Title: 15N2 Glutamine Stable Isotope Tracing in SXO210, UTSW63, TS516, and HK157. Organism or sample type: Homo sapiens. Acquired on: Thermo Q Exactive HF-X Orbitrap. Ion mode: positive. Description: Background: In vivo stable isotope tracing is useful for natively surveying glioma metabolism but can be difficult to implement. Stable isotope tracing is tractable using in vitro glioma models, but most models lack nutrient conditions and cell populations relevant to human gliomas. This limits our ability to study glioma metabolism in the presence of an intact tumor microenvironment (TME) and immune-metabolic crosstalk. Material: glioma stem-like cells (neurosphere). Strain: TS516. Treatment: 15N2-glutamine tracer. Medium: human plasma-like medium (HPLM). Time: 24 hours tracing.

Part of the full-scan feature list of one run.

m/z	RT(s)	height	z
88.039	626	9.9e4	-
316.816	626	8.9e4	-
183.965	626	8.8e4	-
702.899	626	8.1e4	-
264.883	626	7.6e4	-
250.068	626	6.7e4	-
207.017	626	6.6e4	-
144.982	626	6.5e4	-
478.975	626	5.9e4	-
198.088	626	5.5e4	-
222.083	626	5.5e4	-
598.924	626	5.2e4	-
206.151	626	4.9e4	-
239.105	626	4.7e4	-
146.081	626	4.7e4	-
73.274	626	4.1e4	-
158.044	626	3.8e4	-
378.056	626	3.8e4	-
166.086	626	3.4e4	-
300.861	626	3.4e4	-
488.949	626	3.3e4	-
232.065	626	3.1e4	-
398.810	627	4.6e5	-
174.886	627	3.6e5	-
414.783	627	3.1e5	-
171.112	627	2.3e5	-
382.836	627	2.3e5	-
210.079	627	2.3e5	-
205.081	627	1.8e5	-
247.091	627	1.4e5	-
429.010	627	1.3e5	-
224.835	627	1.2e5	-
74.060	627	1.1e5	-
534.733	627	1.1e5	-
356.074	627	9.9e4	-
518.759	627	9.9e4	-
430.757	627	9.8e4	-
73.273	627	9.7e4	-
420.791	627	9.1e4	-
450.993	627	8.4e4	-
102.127	627	8.3e4	-
416.781	627	8.1e4	-
294.094	627	7.9e4	-
147.076	627	7.2e4	-
476.787	627	6.5e4	-
280.857	627	6.3e4	-
550.707	627	6.2e4	-
221.016	627	6.2e4	-
310.200	627	6.1e4	-
250.024	627	5.7e4	-
195.122	627	5.6e4	-
287.027	627	5.2e4	-
760.582	627	4.9e4	-
338.340	627	4.7e4	-
310.085	627	4.6e4	-
307.025	627	4.5e4	-
314.146	627	4.1e4	-
492.760	627	3.7e4	-
110.060	627	3.4e4	-
384.832	627	3.3e4	-
204.097	627	3.0e4	-
460.812	627	3.0e4	-
294.835	628	4.2e5	-
236.889	628	1.2e5	-
356.838	628	8.7e4	-
257.932	628	8.4e4	-
400.806	628	7.6e4	-
556.714	628	7.0e4	-
310.808	628	6.5e4	-
296.833	628	6.4e4	-
180.086	628	6.1e4	-
354.025	628	5.1e4	-
160.908	628	4.8e4	-
272.050	628	4.6e4	-
372.811	628	4.4e4	-
117.065	628	4.3e4	-
98.060	628	4.2e4	-
357.071	628	4.0e4	-
171.149	629	4.8e5	-
220.915	629	1.1e5	-
177.086	629	7.9e4	-
340.864	629	7.9e4	-
144.934	629	4.6e4	-
451.882	629	4.5e4	-
144.065	629	4.3e4	-
404.818	629	4.2e4	-
489.949	629	3.6e4	-
228.231	629	3.3e4	-
300.843	630	1.7e5	-
284.869	630	9.0e4	-
160.910	630	7.4e4	-
436.766	630	5.4e4	-
159.076	630	5.4e4	-
338.798	630	4.7e4	-
278.870	630	4.1e4	-
169.133	630	3.8e4	-
180.894	631	5.6e5	-
164.920	631	4.3e5	-
331.053	631	3.5e5	-
196.868	631	2.9e5	-
